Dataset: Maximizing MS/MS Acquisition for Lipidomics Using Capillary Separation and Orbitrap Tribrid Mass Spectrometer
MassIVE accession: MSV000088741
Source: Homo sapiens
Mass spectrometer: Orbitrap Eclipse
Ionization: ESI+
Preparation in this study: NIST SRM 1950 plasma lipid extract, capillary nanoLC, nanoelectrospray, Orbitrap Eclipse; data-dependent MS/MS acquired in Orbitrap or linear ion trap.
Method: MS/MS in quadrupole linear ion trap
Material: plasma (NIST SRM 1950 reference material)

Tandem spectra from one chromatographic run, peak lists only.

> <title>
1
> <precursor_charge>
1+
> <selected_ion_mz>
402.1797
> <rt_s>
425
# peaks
99.1100|100.0
226.0180|81.5
225.0170|78.0
296.1041|75.5
80.8770|59.4
240.1030|53.6
222.0580|48.5
221.1170|42.5
239.0650|41.9
197.0511|37.8
149.0270|35.8
140.9521|32.3
295.0010|31.3
335.0420|31.2
300.1230|30.8
122.9891|30.6
255.0311|30.0
208.9510|26.9
137.0960|25.9
82.9781|25.9
90.9790|25.5
100.0480|25.1
227.0160|23.4
167.0140|22.7
171.0470|22.4
329.0161|22.4
216.9160|22.3
271.0060|21.5

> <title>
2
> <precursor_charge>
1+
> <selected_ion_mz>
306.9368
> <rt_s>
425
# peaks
90.9621|100.0
170.9151|64.9
191.0020|61.9
248.8760|39.7
120.9870|37.2
249.2890|31.5
166.1310|29.1
80.9960|27.6
165.0750|27.5
164.0251|24.4
289.0461|20.8
247.1381|20.6
99.1130|18.1
188.9180|15.0
213.0190|13.6
228.9970|11.8
144.9911|11.3
238.7690|11.1
162.8921|9.6
122.9700|9.4
168.9460|9.4
141.0190|9.2
181.0040|8.5
239.1291|8.5
134.9490|8.4
102.0840|8.3
270.9861|7.7
207.1150|7.4

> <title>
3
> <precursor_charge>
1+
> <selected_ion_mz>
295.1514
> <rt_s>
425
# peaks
91.0281|100.0
225.0871|70.3
158.9510|26.8
73.0571|16.9
227.0231|14.3
295.1480|9.5
123.0971|6.3
202.0630|4.5
102.1021|4.0

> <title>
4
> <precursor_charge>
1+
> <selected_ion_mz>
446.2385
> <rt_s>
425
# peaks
99.0130|100.0
360.0410|64.5
91.0770|22.8
358.9920|20.4
102.0831|20.2
72.9280|16.7
201.9830|16.5
123.1620|15.3
246.1700|11.6
269.2100|10.8
184.2390|10.2
204.0710|10.1
149.0240|8.8
325.9691|8.7
341.8970|8.6
346.0161|8.6
203.1320|8.5
167.0120|8.0
167.9261|7.3
341.0920|6.9
81.0571|6.7
144.9210|6.7
210.0581|6.6
92.0560|5.9
205.0400|5.8
241.9640|5.6
73.8910|5.4
386.0681|5.4

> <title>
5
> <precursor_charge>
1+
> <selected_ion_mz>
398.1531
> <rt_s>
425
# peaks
253.1101|100.0
398.1570|89.4
330.1480|13.6
279.1940|12.6
257.0440|12.5
133.9630|11.9
135.0550|11.5
135.9651|10.4
339.8741|9.5
280.8600|9.0
203.9691|8.4
217.9791|8.4
172.1090|8.1
261.8680|8.1
209.9180|7.6
80.9050|7.5
298.1090|7.3
221.0390|7.1
356.0491|6.5
123.0790|6.2
183.0030|5.5
194.2381|5.5
176.1910|5.5
285.2440|5.0
102.0221|4.9
211.9850|4.8
213.0591|4.8
199.9831|4.8

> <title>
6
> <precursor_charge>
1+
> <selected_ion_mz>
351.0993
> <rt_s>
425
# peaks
104.9370|100.0
228.1100|98.1
242.9380|96.2
80.9460|79.8
224.9581|54.2
230.9341|50.4
293.0950|49.9
202.1360|38.1
101.0930|33.9
215.0170|31.3
123.1550|30.7
175.0050|30.4
283.0770|30.4
143.1090|29.8
290.9980|28.6
90.9580|25.8
203.0911|20.8
232.9400|19.2
83.0110|19.0
147.0200|18.9
311.0270|18.0
292.6870|18.0
162.9440|17.2
164.9521|16.8
102.1360|16.4
332.7500|16.3
234.8810|16.2
262.9680|15.0

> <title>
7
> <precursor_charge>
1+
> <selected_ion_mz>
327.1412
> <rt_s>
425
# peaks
191.0491|100.0
99.0141|61.5
80.9230|30.0
268.9100|19.9
232.9560|16.6
64.8930|14.9
266.9571|11.2
142.8610|10.7
188.9250|10.5
153.0450|10.4
123.0230|9.5
280.9810|9.1
82.9711|9.1
174.9070|9.0
258.9680|8.0
208.9560|7.4
309.1710|6.0
94.9900|5.9
57.0311|5.9
197.1050|5.8
253.1870|5.7
229.0911|5.6
140.9920|5.2
181.0490|5.1
132.9780|5.1
137.0610|5.0
210.9920|4.8
163.9571|4.8

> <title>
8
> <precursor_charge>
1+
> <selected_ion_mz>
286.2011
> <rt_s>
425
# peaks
85.0810|100.0
244.0180|70.3
86.0260|57.3
80.9410|39.4
123.0560|36.7
226.1021|33.0
149.8910|26.5
159.8900|23.3
144.9830|18.8
269.8290|14.5
57.0320|14.0
143.1711|11.5
213.8860|11.3
109.0330|11.2
202.1450|10.2
95.0460|9.2
83.0680|9.0
125.1291|8.5
113.0081|8.4
164.0420|8.4
91.0111|8.4
168.1340|8.3
57.8971|8.2
119.9940|7.8
59.9920|7.6
97.0730|7.4
190.9921|7.2
145.9620|6.3

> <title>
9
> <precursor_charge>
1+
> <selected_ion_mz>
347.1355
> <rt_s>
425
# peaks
80.9351|100.0
224.0161|84.6
91.0041|84.0
102.0751|82.2
82.9540|52.0
103.0770|50.6
247.0531|49.1
142.8890|35.9
278.9380|31.8
289.0190|30.8
158.9270|29.4
246.0370|27.0
210.9780|21.0
220.9070|20.0
124.0920|19.6
105.0471|16.3
230.8701|16.0
287.0270|15.3
226.9800|14.2
189.0740|13.4
163.0070|12.5
206.0921|12.0
108.0590|11.7
329.1801|11.5
219.0250|11.3
145.0261|10.5
160.9530|9.2
306.9050|9.0

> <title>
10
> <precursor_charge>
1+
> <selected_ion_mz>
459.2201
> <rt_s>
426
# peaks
225.0181|100.0
238.9801|70.4
298.9980|66.3
254.9990|54.0
220.9971|49.8
148.9810|49.0
166.9821|46.3
134.9360|27.4
295.1371|24.9
281.0260|22.3
227.0820|20.1
90.9450|18.7
122.9930|17.9
323.0180|17.5
216.1040|16.6
73.0060|15.8
197.1071|15.7
343.0540|15.3
265.0130|13.7
369.1211|12.5
143.0450|9.5
191.0120|9.2
401.0200|8.8
158.9010|8.6
136.9890|8.4
80.9251|8.1
311.1111|8.0
333.0430|7.9

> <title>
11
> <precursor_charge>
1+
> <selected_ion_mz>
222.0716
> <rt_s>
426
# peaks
204.0430|100.0
91.0660|26.9
91.9850|14.6
74.0500|11.9
202.1170|4.2

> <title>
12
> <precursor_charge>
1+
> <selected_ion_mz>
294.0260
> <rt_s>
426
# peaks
164.0520|100.0
102.1200|88.1
225.9191|87.4
81.0800|63.0
202.0810|61.6
123.0390|60.4
175.9901|58.6
203.0511|45.1
101.0700|37.1
144.9771|34.3
143.0471|31.8
58.0271|31.8
218.0310|28.1
238.0440|23.5
82.9680|22.0
103.1391|20.9
58.9731|19.5
85.0441|18.0
157.0071|17.8
221.1861|16.8
160.9620|16.7
84.0770|16.6
193.2000|15.2
119.9930|14.0
252.1470|13.8
90.9930|13.7
57.0200|13.5
243.9170|13.0

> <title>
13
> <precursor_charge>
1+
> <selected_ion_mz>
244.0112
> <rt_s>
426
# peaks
144.0750|100.0
84.9471|90.4
102.1311|77.3
83.0861|64.8
102.9930|38.5
104.0110|36.7
87.0630|36.3
123.1510|33.5
164.0051|28.3
159.9410|27.7
226.1370|25.1
202.1120|22.8
57.0140|19.9
81.0260|19.9
216.0700|16.6
58.0270|15.6
69.0401|14.5
107.9350|14.5
145.0991|14.2
124.1010|13.6
61.9680|13.6
111.9950|12.9
72.9571|12.6
176.1240|12.4
84.0850|12.4
157.9710|12.1
143.0770|11.6
170.0411|10.7

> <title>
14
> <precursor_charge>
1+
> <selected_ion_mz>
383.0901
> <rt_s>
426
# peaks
203.0520|100.0
134.9980|20.5
80.9370|19.6
241.9901|19.5
315.0650|12.1
322.9500|9.3
342.8450|9.0
82.9131|6.6
209.0370|5.9
126.0790|5.8
324.7480|5.8
246.8110|5.6
216.1230|5.3
206.9800|5.0
287.0210|4.9
189.1060|4.7
247.1850|4.2
196.9360|4.1
129.0030|4.1

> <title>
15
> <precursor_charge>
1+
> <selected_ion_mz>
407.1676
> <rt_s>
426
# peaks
134.9940|100.0
270.9070|26.6
202.9990|26.4
339.0060|21.3
80.9500|13.8
90.9801|13.8
288.9800|13.0
292.9180|10.0
82.9410|8.7
158.9100|8.4
104.9630|8.0
226.9560|7.1
291.0330|6.7
145.0150|6.6
242.9700|6.3
280.9200|6.2
348.9100|5.6
219.0010|5.6
230.9220|5.6
212.9880|5.4
220.8220|5.1
311.1140|4.6
143.0521|4.5
278.8541|4.4
123.0760|4.2
389.1031|4.2
233.0020|4.2
210.9140|4.1

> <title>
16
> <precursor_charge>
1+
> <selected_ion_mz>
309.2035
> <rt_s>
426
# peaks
104.9641|100.0
58.9871|84.1
90.9440|32.0
240.9191|29.1
134.9801|26.0
172.9610|23.6
123.1050|21.1
249.0571|18.1
191.0661|16.3
56.9150|14.1
251.0760|13.0
291.1420|9.5
102.1320|9.2
81.0121|9.0
202.0070|8.4
120.0770|8.0
158.9191|7.9
162.9880|6.3
222.8140|5.8
230.8280|5.5
182.9320|4.8
117.1171|4.8
82.9970|4.0

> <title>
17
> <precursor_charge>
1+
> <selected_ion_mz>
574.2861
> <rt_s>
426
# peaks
360.2690|100.0
574.2921|95.3
215.9840|83.4
123.0950|36.4
158.9390|23.7
176.0910|18.5
80.9400|11.3
386.2101|10.2
312.1260|9.7
534.3461|8.7
298.1471|6.1
370.0940|5.9
242.2111|5.9
320.1100|5.8
506.2271|5.7
372.2340|5.6
191.1601|5.4
334.1351|5.1
533.1360|5.1
210.0790|5.0
84.0760|4.8
399.2791|4.6
458.1650|4.4
433.3961|4.2
226.7650|4.2
102.0211|4.2
556.2370|4.1

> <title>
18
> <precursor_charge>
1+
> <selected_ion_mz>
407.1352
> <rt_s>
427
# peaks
134.9700|100.0
210.0190|95.3
136.0130|63.1
339.8840|61.6
164.0121|60.8
123.1541|59.9
176.0160|45.0
82.9060|41.3
294.0670|41.3
80.8930|38.8
97.0820|35.7
192.0491|33.9
204.0171|33.9
347.7530|33.4
161.9231|32.3
91.0610|30.2
348.1480|30.0
271.7661|28.2
102.0720|27.8
272.1720|26.1
184.0661|26.0
172.0521|24.3
202.2520|24.1
159.0071|22.8
390.1910|22.2
85.1200|22.0
241.1441|21.5
380.0230|21.1

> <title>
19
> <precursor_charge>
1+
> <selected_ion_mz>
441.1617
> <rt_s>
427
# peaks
99.0350|100.0
102.0611|56.2
119.1040|51.6
80.9081|41.3
184.0810|37.0
90.9451|31.5
123.0310|29.1
351.9820|26.0
134.9790|24.5
158.9790|24.2
341.2290|23.2
140.1730|22.2
234.0910|21.3
188.9230|19.0
352.3210|17.8
381.1060|16.5
315.2870|15.9
305.1700|15.6
246.9570|14.7
304.7810|14.3
245.0070|13.4
236.9920|13.2
314.9300|12.4
312.8950|12.4
325.1370|11.9
373.1260|11.7
372.7791|11.3
177.1370|11.3

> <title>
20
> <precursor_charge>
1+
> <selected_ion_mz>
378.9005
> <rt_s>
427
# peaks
80.9391|100.0
134.9760|60.1
175.0491|47.8
310.9040|45.3
243.0450|41.4
143.0421|32.9
106.9230|32.1
201.9821|29.1
216.1351|28.4
123.1330|26.5
320.9050|26.4
250.1720|23.5
230.9310|20.8
184.8720|20.0
202.9590|19.3
158.9160|18.6
321.2310|16.9
91.0040|16.9
270.9030|15.4
253.0190|14.6
260.8500|13.8
198.9570|12.1
193.2200|11.8
298.2050|10.5
102.0690|10.3
191.0341|9.3
262.9051|8.8
144.9460|8.3

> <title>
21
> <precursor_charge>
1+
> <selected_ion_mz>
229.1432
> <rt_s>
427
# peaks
100.0500|100.0
68.9701|17.0
90.9430|14.9
114.0900|12.9
88.0140|12.7
151.0431|11.2
55.0130|10.2
115.1420|9.4
141.9790|9.1
80.9640|8.1
108.0290|7.3
92.9441|7.1
83.0450|6.3
56.9430|6.0
160.8931|5.9
123.1360|5.7
85.0370|5.3
95.0410|5.1
105.1260|4.8
121.0000|4.7

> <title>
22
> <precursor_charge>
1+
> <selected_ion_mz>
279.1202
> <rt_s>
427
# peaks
149.0141|100.0
80.9430|36.7
56.9281|12.5
220.9420|11.7
82.9510|9.9
90.9891|9.4
142.9440|7.6
87.0730|4.4
163.0200|4.1
58.9470|4.1

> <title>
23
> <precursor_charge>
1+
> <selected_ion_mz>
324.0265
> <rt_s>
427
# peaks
164.0560|100.0
202.0920|86.2
81.0561|68.9
145.0121|63.3
123.1050|58.2
255.9361|53.0
119.9911|52.5
102.0730|33.8
84.0270|27.9
59.0071|25.9
266.1320|25.4
101.0071|24.6
183.9971|23.5
306.1390|21.7
82.9131|18.2
240.0170|17.8
56.9600|17.2
161.9460|16.6
150.0331|15.4
115.0531|13.0
87.1151|12.1
236.2060|11.8
84.9761|11.2
282.0751|11.0
254.9421|10.4
177.9271|10.3
183.0621|9.9
67.0690|9.5

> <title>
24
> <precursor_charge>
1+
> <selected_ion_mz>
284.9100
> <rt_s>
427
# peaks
80.9741|100.0
91.0021|32.9
149.0181|14.0
217.0930|5.1
158.9230|5.0

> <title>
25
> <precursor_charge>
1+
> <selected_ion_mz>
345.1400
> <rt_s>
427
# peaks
222.0271|100.0
80.9660|62.8
82.8980|46.5
203.9550|44.4
90.9820|40.6
102.0971|18.6
123.0430|16.1
219.0130|15.9
140.8730|12.8
287.0660|11.3
203.0710|9.6
216.9740|7.9
188.9321|7.8
158.9090|7.3
224.9180|6.3
197.0540|6.2
271.0400|5.5
134.9021|5.4
276.8620|5.3
161.0500|5.1
137.0631|5.1
162.9760|5.0
327.2300|4.8
169.1480|4.2
244.9530|4.2
150.9320|4.2
104.9670|4.1

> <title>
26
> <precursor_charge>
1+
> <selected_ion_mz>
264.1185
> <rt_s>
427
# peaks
222.0970|100.0
204.0920|56.3
57.9371|11.0
102.1200|10.2
123.1251|8.6
81.0161|8.5
144.1150|6.7
221.2650|6.5
201.9420|5.9
246.0630|4.8
246.9610|4.8
82.9401|4.7
206.1870|4.2

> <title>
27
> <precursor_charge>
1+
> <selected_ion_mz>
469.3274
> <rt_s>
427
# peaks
102.0920|100.0
168.1131|30.0
369.1740|24.0
343.1030|19.6
184.1570|17.2
123.0110|15.9
401.1220|10.3
411.2590|9.1
286.0591|8.5
409.2870|7.9
80.9400|7.0
249.1781|6.6
288.7210|5.8
329.0010|5.7
302.2490|5.6
289.0350|5.4
265.0800|5.3
275.0191|4.9
128.1671|4.9
96.9560|4.3
190.9810|4.1

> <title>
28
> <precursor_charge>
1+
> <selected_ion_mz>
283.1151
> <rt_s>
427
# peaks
142.0331|100.0
88.0981|42.4
54.9720|10.5

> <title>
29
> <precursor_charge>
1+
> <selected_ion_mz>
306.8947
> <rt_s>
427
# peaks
90.9380|100.0
249.1050|73.5
170.9020|55.6
191.0290|53.5
121.0411|37.6
80.9660|25.1
289.0010|17.9
247.0701|17.5
213.0130|14.2
186.9581|14.1
145.0390|11.4
132.9440|11.3
64.9020|10.7
238.8570|10.6
165.9640|9.9
188.8430|9.2
98.9790|8.7
165.0530|8.6
162.9341|8.5
143.1300|8.2
82.9560|8.0
264.7030|7.7
135.0040|7.7
168.8630|7.2
219.0760|7.0
173.0810|6.9
102.0600|6.7
206.9830|6.4

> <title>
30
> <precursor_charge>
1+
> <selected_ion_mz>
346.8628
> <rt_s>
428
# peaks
80.8771|100.0
90.9461|70.4
82.9861|51.7
102.0570|36.7
142.9440|28.3
279.0020|26.9
220.9881|26.2
289.0130|24.8
247.1470|20.5
158.9080|17.4
230.9590|17.2
224.1060|16.5
210.9550|14.4
105.0561|13.6
162.9230|13.1
103.0500|12.6
246.1021|12.0
145.0551|9.9
123.0291|8.9
286.9530|8.1
124.1640|7.7
307.0240|7.5
189.0701|6.8
206.0191|6.7
271.0681|6.4
250.7640|5.9
160.9630|5.9
304.9800|5.8

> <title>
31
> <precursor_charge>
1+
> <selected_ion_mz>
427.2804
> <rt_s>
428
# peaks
203.1320|100.0
139.0760|34.4
185.1040|26.8
71.0090|14.3
121.1130|12.9
56.9841|9.9
57.9650|5.4
80.9791|4.2

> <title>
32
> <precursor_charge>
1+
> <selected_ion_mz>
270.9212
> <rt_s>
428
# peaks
134.9731|100.0
104.9721|42.0
203.0880|10.4
80.9361|10.3
117.0021|8.0
82.9400|6.2
91.0160|5.8
145.0210|5.6
123.0100|5.3
242.8880|5.3
220.9420|4.8

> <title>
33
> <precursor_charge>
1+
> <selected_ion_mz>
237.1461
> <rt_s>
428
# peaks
90.9990|100.0
177.1780|69.4
179.1160|67.2
218.9861|66.5
220.0040|66.1
80.9601|62.3
137.1060|54.5
109.1430|45.2
190.9480|42.3
121.0690|40.5
83.0860|39.2
56.9920|38.8
95.1180|38.8
158.9621|33.4
135.1610|29.4
141.9190|28.6
148.9740|26.0
123.0770|25.3
133.0630|25.3
107.1280|25.0
88.9730|24.0
105.0060|23.5
85.0080|21.5
111.0080|21.0
93.0960|20.8
162.9820|20.6
153.0241|20.4
161.1081|19.8

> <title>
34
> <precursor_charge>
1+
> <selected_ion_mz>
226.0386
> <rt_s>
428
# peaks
105.0780|100.0
54.9251|40.4
81.0201|17.0
116.9350|7.9
147.0630|5.6
79.0630|4.5
62.9590|4.1

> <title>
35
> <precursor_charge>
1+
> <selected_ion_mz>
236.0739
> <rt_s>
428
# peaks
218.9371|100.0
140.9881|42.5
95.0630|34.4
180.0160|21.3
57.0090|18.7
77.0010|13.7
105.0540|11.0
179.0450|8.6
104.1270|8.2
55.8991|7.4
58.0051|6.9
218.0970|5.7
176.1031|4.6

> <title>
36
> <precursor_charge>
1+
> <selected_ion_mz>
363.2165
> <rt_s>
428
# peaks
90.9990|100.0
158.8970|67.0
363.2180|24.1
148.9770|15.5
226.9420|9.4
121.0910|6.5
309.1710|4.6
56.9891|4.1

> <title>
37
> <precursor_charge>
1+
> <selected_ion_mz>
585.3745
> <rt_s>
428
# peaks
284.2040|100.0
102.0680|92.4
202.1201|59.8
184.0630|49.9
385.2840|46.9
485.4150|31.5
467.2930|27.4
216.2050|17.3
302.2400|15.7
402.2220|14.2
449.2401|11.1
166.1410|11.1
122.8921|9.7
246.1201|9.2
371.2570|8.0
227.0540|7.0
90.9770|6.8
285.0550|6.5
411.1121|6.4
81.0820|6.3
469.0831|5.9
524.2320|5.8
128.0640|5.6
527.3871|5.2
216.9090|5.2
328.3960|5.0
145.1720|4.9
406.3491|4.3

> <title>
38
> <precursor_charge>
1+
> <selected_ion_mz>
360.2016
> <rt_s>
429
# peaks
360.2040|100.0
102.0370|89.6
216.1911|45.6
159.0040|41.2
123.0871|32.5
176.0510|20.8
99.0691|20.8
260.1400|19.1
80.9860|11.7
142.0720|9.9
163.1010|9.7
73.0421|9.5
61.9741|8.5
84.1050|8.2
100.9600|6.0
164.1301|5.8
100.0710|5.8
219.0580|5.7
220.0130|5.4
184.0460|5.4
85.0330|5.3
82.9850|5.2
162.0480|4.0
160.1480|3.9
146.1190|3.6

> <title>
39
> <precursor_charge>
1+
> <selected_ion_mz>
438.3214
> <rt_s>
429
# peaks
338.2310|100.0
298.0911|46.5
176.0401|24.3
166.1200|8.9
123.0620|8.6
102.1071|7.5
302.1501|7.3
284.0170|6.5
202.2090|5.7
380.3040|5.5
133.0020|4.8
196.8340|4.7
202.9491|4.6
388.9670|4.6
134.9980|4.5
80.9030|4.3
143.9610|4.2
193.0160|4.0

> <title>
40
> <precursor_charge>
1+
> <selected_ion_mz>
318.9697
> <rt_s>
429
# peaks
202.9680|100.0
134.9480|95.6
81.0140|81.0
190.9801|33.8
99.0060|20.2
82.9270|18.6
64.9180|12.7
90.9130|11.8
138.9610|11.4
219.1481|11.1
182.8730|10.8
258.9700|9.1
225.0880|7.7
251.0180|7.6
148.9650|6.8
230.9901|6.6
145.0020|6.4
261.0620|6.0
193.0250|6.0
205.0811|5.4
62.8930|5.0
301.1150|4.9
196.0271|4.6
161.0161|4.6
198.9161|4.6
290.7530|4.2
140.8830|4.1

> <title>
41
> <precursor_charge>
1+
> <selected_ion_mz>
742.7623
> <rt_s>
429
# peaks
216.9460|100.0
226.9100|58.4
218.8570|53.0
402.9901|42.9
81.0050|23.1
412.7120|22.6
410.7930|21.9
344.9280|21.1
352.8851|19.6
424.9120|18.3
492.8181|16.9
208.9030|14.4
277.0990|13.9
266.7070|13.7
357.0691|13.6
560.6990|13.6
82.8670|12.8
548.5911|12.3
158.9480|11.6
206.7861|11.5
413.1050|11.2
440.8391|11.1
256.8541|11.0
90.9480|10.9
342.8391|10.7
354.8441|10.7
284.9400|10.5
420.8771|10.1

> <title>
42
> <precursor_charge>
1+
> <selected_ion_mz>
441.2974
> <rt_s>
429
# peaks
99.0650|100.0
102.1401|86.9
119.1131|61.0
123.0830|43.5
184.1010|41.5
80.9650|41.4
352.1660|38.2
234.2010|37.5
140.0701|33.5
315.1660|25.1
134.9511|24.3
341.1700|21.3
202.2000|18.3
380.1271|15.9
305.0961|14.1
373.1971|13.0
202.9910|12.1
197.1341|11.9
58.0390|11.8
143.0401|11.0
383.1830|10.2
423.2440|9.3
176.9730|9.2
188.9640|8.9
247.1010|8.7
400.2721|8.7
84.0710|8.5
235.0921|8.4

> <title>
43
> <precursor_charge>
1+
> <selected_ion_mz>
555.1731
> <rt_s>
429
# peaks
240.9070|100.0
216.8740|86.2
226.9380|48.6
230.8900|41.2
366.9760|34.2
361.0080|33.2
389.0560|28.7
216.0840|27.0
350.9920|23.8
232.9450|23.7
419.1750|23.6
298.9200|22.8
104.9840|20.9
298.2260|20.7
90.9710|19.1
301.0060|17.3
249.0631|16.5
282.9630|15.2
368.7620|14.8
371.0220|14.2
198.8101|13.8
235.0620|13.4
292.7931|13.3
436.9561|12.6
253.0601|11.7
314.7591|11.7
418.7420|11.7
133.0641|11.5

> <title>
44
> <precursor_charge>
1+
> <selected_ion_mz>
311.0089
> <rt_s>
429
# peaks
239.0130|100.0
221.1371|85.9
225.1010|42.7
174.9460|29.6
243.0040|22.9
90.9680|22.4
134.9601|20.1
72.9950|18.3
230.9230|14.1
80.9211|9.4
227.0500|8.0
107.0031|7.9
65.0150|7.2
123.0660|6.1
253.0051|5.3
181.0251|4.9
184.8600|4.8
271.0540|4.5
251.1411|4.3
82.9560|4.1
237.0681|4.1

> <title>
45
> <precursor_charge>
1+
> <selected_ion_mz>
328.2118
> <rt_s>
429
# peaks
239.0701|100.0
221.0771|82.3
202.0480|81.9
123.1551|73.8
228.1060|51.5
143.1071|41.1
225.0110|40.7
102.1251|35.9
81.0630|35.4
216.0650|32.8
99.0360|25.7
84.0350|25.0
134.0590|22.4
145.0530|20.6
188.0560|15.8
187.0941|14.3
57.9990|13.1
191.9690|12.6
91.0171|12.0
209.9790|10.9
159.0430|10.5
250.1400|10.4
115.0601|8.8
95.0800|8.6
245.1330|8.2
243.0851|8.2
171.1600|8.1
158.1400|7.8

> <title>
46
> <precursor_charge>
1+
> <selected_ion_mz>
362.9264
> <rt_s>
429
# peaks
91.0090|100.0
158.8750|60.8
226.9281|11.5
148.9890|4.6

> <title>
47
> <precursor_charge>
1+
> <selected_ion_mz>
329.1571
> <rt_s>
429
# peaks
134.9060|100.0
203.0840|95.5
98.9781|57.4
80.9071|37.7
270.9750|31.6
255.1370|25.5
123.0540|21.7
197.0700|18.4
162.9080|16.9
104.9450|15.6
183.0610|15.6
137.0061|14.3
181.0591|13.8
239.0320|11.7
268.9460|11.6
239.9800|10.9
142.9341|10.8
222.0291|9.9
148.8681|8.6
260.9010|8.4
221.0040|8.2
193.0630|8.1
82.9610|8.0
216.0030|7.6
224.9590|7.2
64.8850|7.0
102.0701|6.7
311.0481|6.2

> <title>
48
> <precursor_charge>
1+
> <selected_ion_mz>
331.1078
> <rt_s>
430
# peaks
108.0331|100.0
203.0390|14.4
135.0031|14.1
270.9571|12.6
99.0510|11.0
237.9780|10.6
80.9751|6.8
82.9780|5.6
273.0200|5.1
262.9520|4.8

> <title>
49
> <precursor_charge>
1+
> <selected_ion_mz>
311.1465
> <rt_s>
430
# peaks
239.0490|100.0
221.0231|73.0
225.0460|36.9
174.9651|25.3
91.0750|25.3
72.9950|16.4
135.0161|15.1
243.0000|14.8
230.9230|12.1
80.9300|7.3
227.0450|7.0
253.0190|6.0
123.1610|5.6
107.0410|5.3
293.1180|4.7
251.0950|4.4
64.8950|4.4

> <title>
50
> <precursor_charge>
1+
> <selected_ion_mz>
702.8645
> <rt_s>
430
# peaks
226.8671|100.0
362.8890|20.4
158.9070|19.8
294.8720|13.8
430.8880|12.2
90.9681|11.3
380.9770|7.3
314.9901|6.2
216.9530|5.9
498.9590|5.7
302.8350|5.5
372.8711|5.2
254.9270|5.2
312.8790|5.2
134.9730|4.9
566.7650|4.6
264.8600|4.4
390.9111|4.2
382.8390|4.1
448.7220|4.0

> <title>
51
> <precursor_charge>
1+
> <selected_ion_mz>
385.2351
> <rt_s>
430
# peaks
225.0960|100.0
238.9870|45.7
221.1281|41.0
248.9901|29.9
298.9530|25.2
149.0531|20.2
91.0011|16.9
166.9790|16.7
72.9510|16.1
295.1471|16.0
227.0200|15.4
99.0711|13.2
191.0930|12.9
102.0680|12.2
123.0390|10.7
254.1790|8.5
202.0930|7.2
285.0780|6.8
184.1570|6.3
159.9770|5.9
253.0650|5.9
281.0251|5.7
244.0480|5.6
313.0900|4.9
80.9870|4.6
